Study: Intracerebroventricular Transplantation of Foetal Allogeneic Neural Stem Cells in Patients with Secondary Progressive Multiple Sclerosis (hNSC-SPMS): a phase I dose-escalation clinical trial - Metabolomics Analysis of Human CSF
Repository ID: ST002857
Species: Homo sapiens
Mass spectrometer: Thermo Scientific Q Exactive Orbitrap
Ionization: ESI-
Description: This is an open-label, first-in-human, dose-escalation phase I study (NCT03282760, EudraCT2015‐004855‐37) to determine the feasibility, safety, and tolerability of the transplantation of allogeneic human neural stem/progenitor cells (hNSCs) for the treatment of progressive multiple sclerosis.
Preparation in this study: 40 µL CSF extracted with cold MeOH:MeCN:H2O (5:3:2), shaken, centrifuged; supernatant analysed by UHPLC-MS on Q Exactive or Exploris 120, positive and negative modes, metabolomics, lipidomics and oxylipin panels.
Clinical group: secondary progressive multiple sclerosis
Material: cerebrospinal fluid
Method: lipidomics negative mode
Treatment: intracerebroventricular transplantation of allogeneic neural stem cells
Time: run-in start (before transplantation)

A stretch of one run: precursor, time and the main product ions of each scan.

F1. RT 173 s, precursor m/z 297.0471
#m/z (Th)	Relative intensity (%)
74.9893	3.8
89.0417	2.4
92.9998	3.3
149.0085	72.3
172.0014	1.1
187.8289	1.4
198.0552	1.1
223.0278	3.6
264.9848	39.2
281.0157	24.3
282.9958	5.4
297.0472	100.0

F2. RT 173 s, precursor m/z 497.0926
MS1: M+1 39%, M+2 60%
#m/z (Th)	Relative intensity (%)
53.4425	48.1
56.6317	47.9
59.2046	58.7
60.2125	51.4
92.1588	100.0
142.1864	57.5
269.8097	58.9
282.6043	65.1

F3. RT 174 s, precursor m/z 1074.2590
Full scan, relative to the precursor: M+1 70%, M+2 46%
#m/z (Th)	Relative intensity (%)
78.0734	22.0
197.8865	21.8
220.9708	29.6
230.9314	27.9
399.9233	25.5
514.5046	29.2
521.0828	100.0
522.0812	79.2
542.6785	27.6

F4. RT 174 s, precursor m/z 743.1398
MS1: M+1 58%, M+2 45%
#m/z (Th)	Relative intensity (%)
66.9934	4.8
89.0414	69.9
120.9434	5.1
127.8387	5.6
340.9847	6.3
404.1127	5.1
458.2477	6.5
490.9995	100.0
563.0377	16.6
565.0193	11.9
594.4113	5.8
653.0900	31.9

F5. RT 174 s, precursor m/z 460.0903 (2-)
#m/z (Th)	Relative intensity (%)
51.7126	1.1
53.7654	1.3
89.0414	93.4
90.4393	1.5
185.3328	1.7
220.6893	1.8
223.0284	3.1
230.7251	1.9
264.9836	3.2
281.0159	28.1
282.9957	7.0
339.0038	15.0
355.0356	8.5
371.0660	100.0
373.0431	2.4
375.0255	3.2
445.0843	7.8

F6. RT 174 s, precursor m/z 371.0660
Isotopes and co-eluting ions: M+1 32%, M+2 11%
#m/z (Th)	Relative intensity (%)
73.0101	1.4
89.0414	100.0
149.0084	4.1
223.0283	9.6
223.9638	1.2
236.7958	1.3
264.9846	4.8
281.0159	26.0
282.9946	4.1
299.0265	1.8
339.0033	12.9
351.1457	1.0
355.0324	1.5
357.0155	1.6
371.0665	22.4

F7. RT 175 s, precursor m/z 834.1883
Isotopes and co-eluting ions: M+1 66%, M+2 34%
#m/z (Th)	Relative intensity (%)
68.0023	37.7
71.8908	41.6
83.9367	39.7
204.2486	45.7
319.1731	48.0
491.9986	100.0
697.6329	45.2

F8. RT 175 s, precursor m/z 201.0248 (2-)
#m/z (Th)	Relative intensity (%)
59.0124	100.0
74.2193	1.0
85.9761	1.0
109.3864	1.2
114.0691	1.1
157.0348	3.9
159.0135	6.2
201.0251	12.4

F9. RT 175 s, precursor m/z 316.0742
#m/z (Th)	Relative intensity (%)
74.9892	12.0
75.9890	2.4
76.9861	2.8
91.0207	100.0
92.0194	23.5
92.0247	8.0
92.9999	16.4
93.0175	42.8
93.0244	6.6
93.9995	5.9
94.0209	3.3
94.9970	5.7
133.1185	3.0
224.0269	2.6
300.0447	4.6

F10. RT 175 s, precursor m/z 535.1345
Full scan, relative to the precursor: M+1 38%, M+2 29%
#m/z (Th)	Relative intensity (%)
51.0168	11.2
54.0493	10.6
89.0414	100.0
104.9719	13.4
106.8928	11.2
193.8364	14.7
211.8458	13.0
260.7625	13.8
282.9922	17.8
355.0350	56.2
357.0105	17.2
445.0858	90.3
480.1494	13.4
530.6885	14.7

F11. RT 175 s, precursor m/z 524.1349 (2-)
#m/z (Th)	Relative intensity (%)
59.0124	45.5
61.9869	38.3
89.0414	100.0
91.0383	19.6
92.1529	12.5
300.0284	10.4
302.0256	10.9
340.9850	10.9
341.9805	39.0
342.9808	47.2
343.9815	62.8
372.0701	19.3
373.0624	26.1
374.0647	75.7
401.9692	11.3
417.9990	26.9
432.0334	10.7
433.0301	12.9
434.0313	60.1
448.0845	14.7
464.1150	16.1
508.0521	12.4

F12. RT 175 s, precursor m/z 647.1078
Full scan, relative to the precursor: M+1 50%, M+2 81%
#m/z (Th)	Relative intensity (%)
89.0417	23.5
130.8776	24.5
292.8495	23.9
331.1289	24.4
333.8055	20.0
340.9833	39.0
436.9764	20.2
521.0865	100.0

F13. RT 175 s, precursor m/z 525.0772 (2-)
#m/z (Th)	Relative intensity (%)
51.0585	18.0
59.0124	84.8
59.1437	17.1
61.1315	16.8
61.9870	53.6
63.4753	18.2
89.0414	100.0
89.8008	18.4
91.0384	29.9
99.9273	18.1
130.4413	20.5
173.2293	21.5
209.7522	21.2
342.9818	59.1
343.9829	26.1
344.9787	81.2
345.0176	19.9
373.0618	31.2
374.0615	25.7
375.0620	69.8
435.0287	40.4
525.0816	90.9

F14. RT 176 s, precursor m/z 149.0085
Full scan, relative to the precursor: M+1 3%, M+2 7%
#m/z (Th)	Relative intensity (%)
59.9658	0.6
74.9893	6.9
92.9999	5.8
118.9614	0.5
136.9722	0.6
149.0085	100.0

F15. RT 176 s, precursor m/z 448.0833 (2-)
#m/z (Th)	Relative intensity (%)
53.1664	11.8
60.2504	11.4
63.3175	12.5
63.9886	13.1
68.3070	12.3
89.0414	100.0
91.0385	27.6
113.3717	13.7
171.8941	14.8
217.8701	15.6
259.4448	15.8
358.0269	26.3
406.9925	20.9
448.0842	51.4

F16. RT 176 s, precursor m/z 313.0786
#m/z (Th)	Relative intensity (%)
59.9658	1.4
74.9893	16.8
91.0207	100.0
91.1104	1.2
92.9999	9.4
297.0482	2.6

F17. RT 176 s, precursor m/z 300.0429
#m/z (Th)	Relative intensity (%)
58.9180	14.5
104.1002	15.7
209.9753	21.7
267.9847	30.6
283.9930	100.0
300.0443	87.1

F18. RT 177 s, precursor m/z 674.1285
#m/z (Th)	Relative intensity (%)
61.9869	100.0
219.7720	5.0
367.2633	5.0
384.9373	5.2
492.0003	16.5
492.9982	24.4
493.9983	43.4
513.1150	5.4

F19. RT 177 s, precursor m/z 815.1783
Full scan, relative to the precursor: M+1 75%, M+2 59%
#m/z (Th)	Relative intensity (%)
76.9343	36.8
89.0415	92.6
306.9246	61.3
435.9988	49.5
439.6837	41.2
486.9686	44.5
490.9992	100.0
635.2485	60.5

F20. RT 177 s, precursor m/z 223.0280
#m/z (Th)	Relative intensity (%)
74.9894	5.7
92.9999	3.0
149.0087	4.0
206.9971	2.5
223.0281	100.0

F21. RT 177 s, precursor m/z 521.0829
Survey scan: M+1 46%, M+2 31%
#m/z (Th)	Relative intensity (%)
59.0124	14.1
89.0414	60.3
149.0082	2.6
266.9630	5.2
268.9450	3.6
274.0667	1.8
281.0167	7.6
282.9948	18.9
299.0270	6.9
339.0036	3.1
340.9828	100.0
342.9616	11.0
371.0667	30.7
398.9704	16.5
415.0019	23.7
424.1425	1.8
431.0329	50.6
445.0852	2.9
449.0485	3.2
461.1155	4.5
505.0520	9.5
521.0831	67.3

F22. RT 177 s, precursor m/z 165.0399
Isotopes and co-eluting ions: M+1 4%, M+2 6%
#m/z (Th)	Relative intensity (%)
74.9893	7.1
91.0206	4.2
93.0000	5.5
149.0085	100.0
150.0078	1.5
165.0399	14.4

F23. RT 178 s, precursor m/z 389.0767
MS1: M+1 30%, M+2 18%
#m/z (Th)	Relative intensity (%)
59.0124	8.8
74.9894	1.4
89.0418	1.4
92.9999	1.7
149.0084	6.5
150.9879	1.7
151.0059	3.4
165.0393	6.4
166.0409	1.5
167.0378	2.4
208.9759	32.8
264.9819	1.6
266.9641	9.4
268.9435	2.6
281.0170	1.4
282.9953	56.5
299.0266	100.0
301.0056	9.1
304.9641	1.9
317.0368	4.4
373.0456	4.7
389.0752	2.1

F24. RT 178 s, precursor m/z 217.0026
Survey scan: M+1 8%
#m/z (Th)	Relative intensity (%)
59.0124	100.0
72.0054	2.4
174.9917	41.9
198.9813	2.4
217.0031	18.2

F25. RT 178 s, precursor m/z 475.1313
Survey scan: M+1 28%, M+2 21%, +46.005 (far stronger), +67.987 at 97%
#m/z (Th)	Relative intensity (%)
58.0374	29.3
60.9994	25.6
80.0880	34.0
89.0417	100.0
102.9285	30.5
234.2029	35.4
385.0828	99.3
454.6682	39.6

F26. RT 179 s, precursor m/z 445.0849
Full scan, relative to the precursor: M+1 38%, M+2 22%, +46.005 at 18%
#m/z (Th)	Relative intensity (%)
73.0102	1.0
89.0414	100.0
139.0524	1.0
163.0608	2.1
170.0979	1.1
264.9846	1.8
282.9953	11.4
313.3169	1.2
339.0023	8.7
355.0350	32.6
357.0121	6.7
445.0849	37.1

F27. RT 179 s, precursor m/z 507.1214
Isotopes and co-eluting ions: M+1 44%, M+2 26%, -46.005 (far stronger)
#m/z (Th)	Relative intensity (%)
55.9350	12.7
58.8999	9.6
89.0415	80.5
155.8206	15.8
281.0153	18.2
282.9962	15.5
299.0278	17.0
315.3177	15.6
326.6740	13.8
355.2756	13.3
371.0666	100.0
421.2126	15.8
461.1156	22.4
471.0715	13.7

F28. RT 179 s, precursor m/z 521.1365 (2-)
#m/z (Th)	Relative intensity (%)
52.9009	2.2
59.0122	4.7
89.0414	40.2
149.0086	2.6
266.9634	4.2
268.9428	2.8
281.0169	3.2
282.9955	16.6
299.0267	3.2
340.9828	100.0
342.9624	12.5
358.9930	2.7
371.0669	13.0
398.9691	13.1
415.0023	19.4
416.9836	2.7
431.0334	39.0
449.0452	4.2
461.1132	2.3
505.0527	5.0
510.6276	2.3
526.0633	2.3

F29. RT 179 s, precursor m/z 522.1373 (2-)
#m/z (Th)	Relative intensity (%)
59.0124	7.5
89.0414	58.1
90.0452	4.2
266.9619	4.1
267.9639	4.0
282.9959	11.3
283.9956	15.7
340.9829	51.6
341.9831	100.0
342.9610	6.0
343.9632	11.9
371.0684	5.1
372.0651	12.5
398.9722	4.2
399.9716	17.1
415.0029	7.2
416.0022	30.2
431.0316	15.3
432.0336	63.5
433.0214	4.0
450.0449	5.2
506.0514	15.3

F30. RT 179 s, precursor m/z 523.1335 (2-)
#m/z (Th)	Relative intensity (%)
59.0123	7.8
89.0414	58.8
90.0407	3.6
91.0382	5.3
149.0078	3.9
282.9954	8.9
284.9926	11.6
340.9823	35.9
341.9830	23.5
342.9812	100.0
344.9585	7.4
373.0645	13.4
400.9663	16.8
415.9973	4.3
416.9998	30.4
431.0327	8.0
432.0334	5.8
433.0313	59.7
435.0110	4.2
451.0436	5.2
507.0493	15.0
521.0276	3.5

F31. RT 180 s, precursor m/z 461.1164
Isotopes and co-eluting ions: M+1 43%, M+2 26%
#m/z (Th)	Relative intensity (%)
89.0414	72.7
108.9797	1.4
121.0243	1.2
149.0089	1.5
223.0287	1.1
264.9855	4.4
281.0159	26.2
282.9958	6.3
299.0264	2.2
337.8213	1.0
339.0040	16.5
355.0344	7.0
357.0165	2.2
371.0662	100.0
445.0843	8.1
461.1170	3.4

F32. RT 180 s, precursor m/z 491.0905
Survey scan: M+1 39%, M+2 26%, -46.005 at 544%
#m/z (Th)	Relative intensity (%)
89.0412	15.6
268.9434	51.0
282.3307	17.8
340.9823	20.2
342.9622	67.2
358.9938	63.9
377.0031	28.9
401.0393	24.1
427.3065	20.9
449.0432	100.0
491.0906	55.5

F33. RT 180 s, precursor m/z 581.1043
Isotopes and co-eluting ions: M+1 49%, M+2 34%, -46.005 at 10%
#m/z (Th)	Relative intensity (%)
51.0611	5.1
89.0413	39.4
113.0611	6.5
162.9852	6.4
202.9941	7.0
204.1327	7.7
213.1087	6.1
278.1527	7.2
282.9953	12.6
340.9826	95.0
342.9624	9.9
350.4028	6.9
398.9684	14.0
415.0028	20.4
431.0314	41.7
449.0432	13.0
491.0013	42.1
492.2556	8.2
521.0836	100.0

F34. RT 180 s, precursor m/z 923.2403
#m/z (Th)	Relative intensity (%)
234.8570	37.1
292.0714	45.1
298.8675	39.6
371.0668	100.0
441.3371	46.0
850.5847	43.4

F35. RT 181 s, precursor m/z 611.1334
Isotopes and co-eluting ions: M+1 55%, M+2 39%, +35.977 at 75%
#m/z (Th)	Relative intensity (%)
78.9175	3.6
89.0414	35.2
164.0717	3.2
277.9545	4.1
282.9958	12.2
340.9829	79.9
398.9707	8.3
415.0019	20.2
431.0345	40.0
452.0667	4.1
505.0526	6.4
521.0040	4.9
521.0829	100.0
550.1641	3.9
570.7683	4.4

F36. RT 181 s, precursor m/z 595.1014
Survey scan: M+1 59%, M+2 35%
#m/z (Th)	Relative intensity (%)
89.0415	100.0
124.0658	7.7
342.9599	14.0
415.0012	54.4
428.7685	9.0
505.0531	58.0
523.2391	9.7

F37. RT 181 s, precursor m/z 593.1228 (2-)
#m/z (Th)	Relative intensity (%)
50.0097	8.3
51.2290	8.2
58.9184	7.9
60.0905	9.8
62.9552	7.6
89.0414	100.0
96.2082	10.2
99.3432	10.7
101.7471	9.0
130.9868	9.0
163.0597	10.6
206.9078	10.8
293.7621	11.5
340.9831	24.7
414.9965	14.6
437.7755	10.0
542.4523	12.1
593.1235	34.2

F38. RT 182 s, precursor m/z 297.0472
#m/z (Th)	Relative intensity (%)
93.0001	5.1
98.0729	2.2
105.9372	2.2
138.0255	2.3
149.0086	70.4
159.8702	2.3
174.9875	2.2
179.9993	2.3
190.8074	2.5
223.0284	3.5
264.9847	47.8
281.0163	27.2
282.9951	3.8
297.0475	100.0

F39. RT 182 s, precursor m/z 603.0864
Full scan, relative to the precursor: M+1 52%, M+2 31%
#m/z (Th)	Relative intensity (%)
50.9820	34.0
75.9207	47.9
76.9607	39.0
89.0412	65.4
117.9842	41.8
175.0662	51.1
185.1492	49.2
215.2262	57.4
282.8378	54.2
340.9824	99.8
389.9639	45.6
390.0179	56.5
505.7043	54.7
521.0869	100.0

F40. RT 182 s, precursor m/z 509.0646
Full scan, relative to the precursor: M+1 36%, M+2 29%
#m/z (Th)	Relative intensity (%)
190.8657	16.6
268.9433	21.5
342.9611	36.5
358.9941	44.7
377.0082	19.1
449.0450	100.0
453.1642	14.3

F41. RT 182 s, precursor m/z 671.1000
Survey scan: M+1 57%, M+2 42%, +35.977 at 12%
#m/z (Th)	Relative intensity (%)
60.9429	1.2
73.8898	1.3
89.0416	2.2
117.8559	1.6
155.1102	1.3
490.9996	100.0

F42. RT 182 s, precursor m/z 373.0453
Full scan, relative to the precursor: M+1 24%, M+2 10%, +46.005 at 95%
#m/z (Th)	Relative intensity (%)
54.9599	8.9
89.0415	34.0
91.0205	94.9
92.9998	14.0
157.8071	10.5
225.0074	31.3
282.9951	100.0
357.0133	76.3
373.0465	41.5

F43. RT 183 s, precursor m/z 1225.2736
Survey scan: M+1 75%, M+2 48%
#m/z (Th)	Relative intensity (%)
89.0412	14.6
105.9289	7.6
135.0681	7.8
323.2459	9.4
340.9834	36.8
413.3181	9.3
415.0010	9.6
431.0331	19.1
433.0367	7.6
513.1694	9.3
521.0841	100.0
522.0865	66.9
523.0806	53.8
888.9951	9.8
1094.1189	10.3
1129.9894	11.2

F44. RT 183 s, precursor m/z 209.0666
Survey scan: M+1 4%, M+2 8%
#m/z (Th)	Relative intensity (%)
63.9618	1.8
64.9642	1.8
74.9895	3.6
92.9999	2.6
149.0086	100.0
150.0075	2.6
150.9421	2.0
150.9877	2.9
167.0192	5.7

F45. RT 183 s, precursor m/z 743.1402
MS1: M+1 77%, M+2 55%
#m/z (Th)	Relative intensity (%)
80.0411	10.9
89.0413	69.0
125.9386	12.9
125.9479	12.0
137.9569	11.8
181.8973	13.0
215.8497	13.0
245.8008	11.6
407.6871	13.2
491.0010	100.0
653.0898	31.8

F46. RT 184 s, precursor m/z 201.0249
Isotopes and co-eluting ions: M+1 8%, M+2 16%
#m/z (Th)	Relative intensity (%)
59.0124	100.0
101.0169	1.1
157.0344	5.4
159.0138	5.7
201.0247	11.3

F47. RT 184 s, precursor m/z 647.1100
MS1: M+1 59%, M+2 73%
#m/z (Th)	Relative intensity (%)
89.0412	10.9
340.9833	47.2
431.0323	28.4
442.3121	10.2
449.0387	11.3
521.0840	100.0

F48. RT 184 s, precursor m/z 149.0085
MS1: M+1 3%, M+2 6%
#m/z (Th)	Relative intensity (%)
74.9893	7.4
92.9999	7.2
99.0590	0.5
149.0085	100.0

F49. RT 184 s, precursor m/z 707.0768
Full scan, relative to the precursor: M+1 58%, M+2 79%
#m/z (Th)	Relative intensity (%)
78.0173	5.9
107.9766	7.3
225.1624	6.4
332.8127	5.7
491.0006	100.0

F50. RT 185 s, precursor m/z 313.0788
#m/z (Th)	Relative intensity (%)
59.9658	1.4
74.9893	10.8
91.0207	100.0
93.0000	13.7
223.0282	1.8
297.0470	1.9

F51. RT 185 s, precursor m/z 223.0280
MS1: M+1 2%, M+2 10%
#m/z (Th)	Relative intensity (%)
59.9658	0.6
74.9893	5.2
93.0001	2.5
149.0085	3.3
206.9967	2.6
223.0281	100.0

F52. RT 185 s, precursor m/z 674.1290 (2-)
#m/z (Th)	Relative intensity (%)
54.6232	5.3
56.2260	5.6
59.8037	5.9
60.1417	5.6
61.9869	100.0
72.7763	5.3
75.7583	5.3
80.4259	5.0
82.7320	5.9
236.9185	6.4
369.6227	7.1
404.1919	7.1
491.0041	7.5
492.0008	25.2
493.0005	34.1
494.0002	69.4

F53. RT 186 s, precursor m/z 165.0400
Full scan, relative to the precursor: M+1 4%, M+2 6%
#m/z (Th)	Relative intensity (%)
74.9893	5.7
91.0207	4.5
92.9999	6.0
149.0085	100.0
150.0081	1.2
165.0399	16.3

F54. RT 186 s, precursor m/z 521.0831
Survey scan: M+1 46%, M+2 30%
#m/z (Th)	Relative intensity (%)
50.9566	2.5
56.9581	2.1
89.0415	48.3
255.8371	3.5
268.9418	3.1
281.0209	2.9
282.9951	19.5
340.9828	100.0
341.0222	5.8
342.9629	9.9
371.0681	4.2
398.9701	14.2
415.0012	24.8
431.0326	41.0
433.0170	3.8
449.0417	6.4
505.0520	7.1
521.0838	59.4

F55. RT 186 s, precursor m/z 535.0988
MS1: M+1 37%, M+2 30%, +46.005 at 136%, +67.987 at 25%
#m/z (Th)	Relative intensity (%)
54.8862	16.6
60.5447	16.2
63.5424	18.0
63.7832	17.3
72.1381	18.2
89.0415	100.0
93.7583	20.9
97.2821	19.0
204.6330	20.5
226.5178	19.7
227.3393	21.3
260.3806	21.1
535.0947	34.3

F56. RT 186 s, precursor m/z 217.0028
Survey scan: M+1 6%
#m/z (Th)	Relative intensity (%)
59.0124	100.0
132.9803	2.8
174.9919	33.9
217.0029	17.6

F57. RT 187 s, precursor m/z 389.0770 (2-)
#m/z (Th)	Relative intensity (%)
56.4425	4.6
59.0124	40.5
61.6313	5.4
62.1146	5.5
63.1318	6.0
119.3117	5.7
149.0089	11.5
165.0395	9.2
166.0390	6.4
166.3490	7.1
208.9758	35.7
218.4655	5.9
282.9957	60.4
299.0267	100.0
301.0063	8.1

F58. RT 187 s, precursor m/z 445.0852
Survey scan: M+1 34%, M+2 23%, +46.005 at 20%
#m/z (Th)	Relative intensity (%)
52.0368	5.0
89.0414	100.0
181.8763	7.3
203.8851	6.2
218.0191	6.0
282.9954	12.9
355.0351	55.4
357.0163	8.1
445.0856	64.5

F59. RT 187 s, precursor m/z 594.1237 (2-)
#m/z (Th)	Relative intensity (%)
55.4988	11.1
64.1521	12.2
70.0568	11.4
82.3798	10.9
88.1979	11.0
89.0414	100.0
89.2455	11.5
90.8269	14.6
115.2503	12.2
126.9444	11.4
179.8362	14.8
362.2857	13.1
594.1240	29.8

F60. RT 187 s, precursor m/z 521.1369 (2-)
#m/z (Th)	Relative intensity (%)
59.0125	8.7
89.0415	53.1
118.2520	3.8
124.4902	3.5
135.9026	3.5
161.9990	4.2
236.5516	3.9
266.9647	5.0
281.0141	5.1
282.9957	23.2
299.0261	7.9
340.9412	5.4
340.9826	100.0
341.0219	6.4
342.9628	14.3
350.1894	4.4
357.0152	4.9
371.0671	18.4
398.9709	14.9
415.0013	21.2
431.0329	56.5
449.0441	5.3

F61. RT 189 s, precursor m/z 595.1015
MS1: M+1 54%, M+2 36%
#m/z (Th)	Relative intensity (%)
89.0415	100.0
290.9582	8.6
342.9586	10.1
398.9702	12.7
415.0020	87.5
505.0499	85.7
523.0632	15.9

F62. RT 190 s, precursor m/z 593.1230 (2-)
#m/z (Th)	Relative intensity (%)
53.5910	6.3
57.2776	6.9
76.6746	6.9
76.8582	7.7
85.8777	7.4
89.0414	100.0
140.3230	8.4
173.9494	8.9
278.1866	9.4
296.0704	8.3
299.7604	9.1
340.9835	22.2
554.3702	9.6
593.1263	29.7

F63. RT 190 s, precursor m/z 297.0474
#m/z (Th)	Relative intensity (%)
149.0085	61.8
264.9846	35.5
281.0162	22.7
297.0473	100.0
